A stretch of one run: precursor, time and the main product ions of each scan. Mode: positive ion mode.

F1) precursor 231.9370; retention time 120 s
strong (>30%): 84.967 97.001 195.914 186.939 173.937 204.950 170.968 174.994 86.104 212.927 130.937 94.995 152.980 139.002 184.927 201.927 113.975 79.990 158.975 222.945 150.967 142.984 205.948 198.930
medium (5-30%): 84.086 91.063 213.925 104.001 173.039 184.957 196.988 162.974 167.912 90.956 154.943 188.978

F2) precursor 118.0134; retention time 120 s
strong (>30%): 104.003
medium (5-30%): 94.997 97.000 113.008 76.989 85.992 105.004
weak (<5%): 78.996 114.979 81.983 115.012 105.999 95.095 88.082 108.961 94.944 92.970 102.964

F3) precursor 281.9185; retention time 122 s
strong (>30%): 263.908
medium (5-30%): 264.907 245.894 281.916 204.948 136.966 230.922 143.083 254.920 232.938 269.922 192.920 270.931 166.939 149.103 176.942 95.058 252.974 171.003 215.025 224.936 259.057
weak (<5%): 81.965 178.928 237.876 255.897 262.888 227.885 116.971 188.933 216.896 234.957 120.087 131.977 141.961 168.886

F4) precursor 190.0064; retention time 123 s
strong (>30%): 84.967
medium (5-30%): 186.941 174.972 102.976 137.985 125.994 170.965 158.008 79.029 97.002 141.018 90.954 103.980 148.984 165.006 139.955 176.022 130.081 133.025 187.942 103.055 107.000
weak (<5%): 158.984 102.956 152.959 122.963 120.986 123.969

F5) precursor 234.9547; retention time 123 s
strong (>30%): 234.956
medium (5-30%): 192.958 204.952 216.944 138.975 78.999 84.968 183.062 166.965 169.935 203.945
weak (<5%): 134.983 170.927 182.955 105.073 168.933 192.985 120.085 198.928 218.926 86.102 123.902 174.991 115.059 190.996 198.906 217.037 185.935 187.026 212.964 219.943 159.000 184.942 200.927 90.954 172.972

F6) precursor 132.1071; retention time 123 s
strong (>30%): 84.967 104.003 102.977
medium (5-30%): 94.997 116.938 106.000 115.015 125.954 111.024 115.975 103.983 124.981 118.933 112.974 74.982 86.098 109.002 117.068 120.988 97.016 106.970 89.001 86.999 108.922 99.012

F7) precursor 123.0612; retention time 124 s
strong (>30%): 123.063 80.056 104.005
medium (5-30%): 108.024 105.002 95.001 115.010 106.032 78.993 105.053 97.002 79.046 96.043 112.046 80.029 74.981

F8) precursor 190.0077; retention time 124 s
strong (>30%): 84.967
medium (5-30%): 120.991 102.976 174.981 170.973 158.983 132.999 145.011 144.003 115.993 92.064 152.962 153.021 131.972 120.078 130.968 134.949 120.971 118.952 125.990 150.940 184.943 170.905

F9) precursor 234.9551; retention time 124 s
strong (>30%): 234.954
medium (5-30%): 186.940 198.927 231.938 202.958 170.969 168.927 137.023 203.939 98.035 139.032 216.940 152.958 174.983 204.950 183.914 213.925
weak (<5%): 159.936 167.920 178.939 207.038 194.935 210.933 122.971 132.001 170.935 164.982 165.905 128.985 179.925 230.931 184.943 188.962 185.924 217.948 117.003

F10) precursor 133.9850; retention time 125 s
strong (>30%): 133.985 104.003 124.981
medium (5-30%): 115.974 116.941 115.011 96.999 79.004 88.960 92.958 110.965 122.973
weak (<5%): 94.999 102.976

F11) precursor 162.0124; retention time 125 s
strong (>30%): 142.991 133.984
medium (5-30%): 134.945 104.003 146.981 102.972 138.999 78.998 85.093 75.960 78.978 115.977 84.022 118.972 132.015 104.056 117.988 134.119 136.958
weak (<5%): 125.982 156.986 113.008 132.970 140.853 152.957 105.004 124.031

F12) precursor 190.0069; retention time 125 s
strong (>30%): 84.967
medium (5-30%): 102.978 138.996 121.974 88.960 160.994 186.937 91.062 170.961 172.970 93.075 111.017 120.971 146.980 97.015 140.990 174.993 120.986 153.973 98.982
weak (<5%): 89.947 117.924 152.955 117.984 85.987

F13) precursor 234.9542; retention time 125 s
strong (>30%): 234.954
medium (5-30%): 216.945 199.937 198.932 128.998 188.960 169.937 183.920 213.939 102.973 204.928 204.952 205.932 217.946 84.966 115.975 110.080 201.927
weak (<5%): 118.948 138.973 186.937 200.955 85.970 202.954 168.925 168.981 228.894 105.946 116.991 144.985 209.958 145.057 203.942 158.993 113.992 134.950

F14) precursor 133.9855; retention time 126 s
strong (>30%): 133.985
medium (5-30%): 124.981 104.004 115.976 97.003 97.016
weak (<5%): 94.997 125.985 93.027 97.968 78.993 79.005 84.021 106.971 87.000 95.986 110.973 117.937 89.970 114.974

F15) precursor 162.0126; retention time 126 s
strong (>30%): 142.990 133.985
medium (5-30%): 104.003 84.967 102.978 144.990 157.009 115.976 124.985 113.998 152.952 132.006 146.025 79.994 131.011 136.983 80.027 90.958 146.988 78.993 120.970
weak (<5%): 116.934 119.959 115.011 136.955 151.030 115.947 118.972 97.002

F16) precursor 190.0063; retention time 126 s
strong (>30%): 84.967
medium (5-30%): 170.967 158.991 152.957 102.977 118.950 142.981 74.964 125.982 138.996
weak (<5%): 120.966 133.021 116.976 128.990 134.937 174.989 100.977 167.976 144.079 97.000 115.979 178.975 186.939 91.060 92.940 123.970 168.926 174.085 176.993 85.047 140.985

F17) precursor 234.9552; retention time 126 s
strong (>30%): 234.954
medium (5-30%): 216.948 204.948 174.993 168.928 186.937 217.933 203.947 102.980 167.003
weak (<5%): 152.957 200.929 198.935 212.963 216.914 189.008 231.936 178.927 95.064 156.928 208.935 221.137 143.916 145.058 164.968 195.906 122.975 169.936 196.924 90.955 213.920 125.024 203.926 158.915 185.942 140.002

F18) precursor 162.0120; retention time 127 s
strong (>30%): 142.992 133.986 84.969 97.004
medium (5-30%): 134.948 124.982 104.005 105.005 94.996 151.997 152.962 116.954 134.991 134.168 143.993 125.990 118.946 147.000 142.969 126.974 155.046 85.992 97.965 98.953 110.981 143.938 110.002 128.985 90.957 123.008 154.966
weak (<5%): 98.990 152.939 74.960 99.007 100.997

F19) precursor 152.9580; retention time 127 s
strong (>30%): 134.947 152.958 97.016 116.936 107.004
medium (5-30%): 142.991 115.012 83.057 95.071 125.961 123.001 110.017 88.964 79.004 88.999 98.000 121.057 125.011 108.946 109.091 124.021 87.994

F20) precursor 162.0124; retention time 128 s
strong (>30%): 142.991
medium (5-30%): 133.982 152.959 84.967 106.972 104.002 78.992 118.944 134.986 134.947 151.999 90.958 96.925 115.010 147.003 85.991 115.977 117.019 94.998 131.831 115.950 135.015 97.013 128.055 132.977
weak (<5%): 87.998 97.002 133.040 98.996 146.079 102.979 126.973 114.974 98.978 144.048

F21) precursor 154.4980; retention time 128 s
strong (>30%): 142.990 133.985
medium (5-30%): 104.002 134.948 90.955 152.955 135.003 99.062 113.008
weak (<5%): 145.012 128.024 99.011 86.986 94.997 106.969 115.011 94.074 97.004 138.066 124.982 138.944 127.019 79.064 107.000 135.946 97.034 124.056

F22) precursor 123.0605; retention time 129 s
strong (>30%): 123.061 80.057
medium (5-30%): 96.009 104.022 84.969 97.002 104.002 115.977 97.964 115.012 95.073 106.970 82.063 79.004 94.072 96.053 105.073 105.890

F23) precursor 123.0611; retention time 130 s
strong (>30%): 123.062 80.057 96.053 84.967
medium (5-30%): 97.012 79.005 87.013 105.006 115.977 97.001 104.001 105.053 85.970 120.051 81.079 96.976 99.007 99.956 101.002

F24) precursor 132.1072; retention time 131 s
strong (>30%): 84.968
medium (5-30%): 115.973 86.105 104.001 102.981 108.000 116.012 115.013 94.999 97.012 86.010 96.991 85.970
weak (<5%): 108.961 120.986 130.073 124.012 105.001 113.008 122.023 90.957 88.031

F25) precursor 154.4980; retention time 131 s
strong (>30%): 142.990 133.987
medium (5-30%): 104.002 124.981 79.005 94.999 115.974 134.986 152.957 122.123 110.020 88.032 134.101
weak (<5%): 97.019 116.940 95.997 114.007 118.014 92.033 137.038 134.139 134.945 95.020 113.004 125.010 145.094 135.857

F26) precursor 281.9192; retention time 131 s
strong (>30%): 263.907
medium (5-30%): 234.954 203.946 248.947 264.885 262.948 264.905 246.893 227.891 228.936 167.921 84.967 143.000 162.947 199.992 263.957 227.928 230.941 246.935 247.013 176.982 251.903 173.042 176.089 231.945 182.098 195.941 237.010 142.966 174.997 192.965 268.905 174.959 230.960 245.231 175.089

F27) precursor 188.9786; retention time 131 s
strong (>30%): 84.967 102.976
medium (5-30%): 188.980 170.968 144.003 125.990 88.958 90.953 134.947 149.077 141.973 95.999 116.055 118.977 119.069 131.973 118.070 99.034 114.063 100.999 141.063 157.005
weak (<5%): 176.928 81.078 77.027 108.968 119.021 143.077 115.982 150.946 97.966 136.957

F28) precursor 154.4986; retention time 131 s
strong (>30%): 142.991 133.986
medium (5-30%): 104.002 152.958 124.981 134.944 76.989 147.003 94.982 99.029 144.999 134.138 151.995 100.027 124.958 126.093 115.977
weak (<5%): 88.021 78.995 82.021 116.939 113.012 136.958 125.009 105.007 135.001 83.055 97.001 128.991 136.936 99.064 77.007 129.025 135.943

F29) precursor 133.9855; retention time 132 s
strong (>30%): 133.985 104.003 97.014
medium (5-30%): 116.937 79.005 124.980 115.974 78.993 106.971 125.969 88.961 91.062 93.029 125.011 79.060 86.021 87.001 116.008 106.999 113.007 80.990 97.964 98.000

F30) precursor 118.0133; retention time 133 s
strong (>30%): 104.002 94.998
medium (5-30%): 97.002 85.991 78.989 102.059 103.919 100.943
weak (<5%): 115.011

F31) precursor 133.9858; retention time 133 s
strong (>30%): 133.986
medium (5-30%): 124.979 104.003 97.013 116.939 115.972 114.964 97.965 86.103 106.970 87.106 96.077 92.957 110.983 120.974 107.000 94.995
weak (<5%): 117.029

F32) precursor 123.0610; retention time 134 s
strong (>30%): 80.057 123.060 96.051
medium (5-30%): 102.972 120.034 77.046 79.004 113.008 78.041 99.953 104.003 115.965 90.953 97.000 105.970 94.069

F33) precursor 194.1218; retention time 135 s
strong (>30%): 135.051 107.056 194.122
medium (5-30%): 84.967 136.052 108.059
weak (<5%): 170.967 129.004 96.999 81.076 90.952 105.054 172.980 109.004 180.858 134.944 121.003 165.107 168.929 174.941 191.005 105.098 88.959 108.021 138.952 106.010 111.080 141.994

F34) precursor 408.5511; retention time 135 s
strong (>30%): 110.077
medium (5-30%): 83.069 84.051 111.082 237.136 113.076 84.087 155.098 112.093 93.052 95.066 115.091 82.071 159.081 84.070
weak (<5%): 216.150 343.175 249.102 88.046 120.059 107.058 125.080 157.111 175.074 185.992 182.097 212.143 82.058 158.097 296.172 166.108 94.057 286.049 192.120 269.192 97.046

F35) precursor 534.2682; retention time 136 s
strong (>30%): 110.078 84.051
medium (5-30%): 83.069 84.088 111.081 115.092 155.098 101.082 113.078 102.060 126.061 85.035 136.077 112.075 201.135 237.136 141.074 516.245 301.147 326.931
weak (<5%): 255.111 159.081 153.105 136.043 184.079 163.079 207.010 324.173 179.104 266.133 294.024 157.052 263.120 363.361 497.831 140.112

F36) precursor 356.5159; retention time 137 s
strong (>30%): 110.078 84.089 84.052
medium (5-30%): 120.087 93.051 129.109 86.105 83.068 85.090 155.093 88.047 175.076 112.079 100.085 138.060 130.089 167.100 182.113 185.097 112.097 116.075 82.071 217.145 95.071 98.061 113.075 130.065 237.143 203.103
weak (<5%): 101.115 178.146 223.164 115.095 309.159 127.092 186.137

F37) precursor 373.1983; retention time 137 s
strong (>30%): 84.088 110.078 84.052 86.104 129.108
medium (5-30%): 102.064 120.087 83.068 93.049 139.091 130.074 155.092 95.068 156.085 103.061 116.077 136.076 253.100 254.164 354.893 87.064 105.049 201.125 85.095 176.085 111.084 178.077 183.120 156.116 157.068 130.094 280.153 367.148 167.993 85.056 110.030

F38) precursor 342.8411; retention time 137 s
strong (>30%): 84.089 120.089 110.078 86.104 129.110 84.051
medium (5-30%): 189.094 211.124 173.098 112.055 158.096 167.097 116.075 81.051 268.139 207.114 297.170 96.052 155.090 93.038 126.059 105.072 169.003 117.070 333.789 213.085 102.058 141.073 169.067 195.092 144.081 338.212 85.054 91.061 251.077 260.193

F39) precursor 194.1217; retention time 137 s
strong (>30%): 135.050 107.056
medium (5-30%): 194.120 84.088 141.115 152.959 130.113 188.972 105.053 86.102 136.081 154.969
weak (<5%): 89.046 122.947 137.060 177.048 128.991 175.124 98.069 84.966 134.984 159.985 97.002 136.936 79.065 119.050

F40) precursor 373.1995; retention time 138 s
strong (>30%): 84.089 84.051 86.103 110.077 120.086 129.108
medium (5-30%): 102.062 103.060 112.090 136.083 88.047 98.068 91.062 185.107 212.106 111.081 101.080 159.097 177.111 126.060 137.077 143.123 170.110 121.088 157.062 130.055 215.142 136.061 312.879 189.019 196.117 354.882 127.056 162.110 187.114 83.068

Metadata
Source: Mus musculus
Acquired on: impact
Study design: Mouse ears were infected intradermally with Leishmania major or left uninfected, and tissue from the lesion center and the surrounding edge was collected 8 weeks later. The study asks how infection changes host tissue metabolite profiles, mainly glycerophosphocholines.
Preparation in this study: Tissue homogenized in 50% methanol (aqueous) then 3:1 dichloromethane:methanol (organic); UHPLC C8 column, water/acetonitrile with 0.1% formic acid; Bruker Maxis Impact HD QTOF, positive mode, data-dependent MS/MS.
Treatment: uninfected control
Extract: organic (dichloromethane:methanol 3:1)
Material: ear tissue, lesion-adjacent edge or matched edge
Time: 8 weeks post-infection
Study: Leishmania major ear infection Apr 2017
Tags: cutaneous leishmaniasis, ear
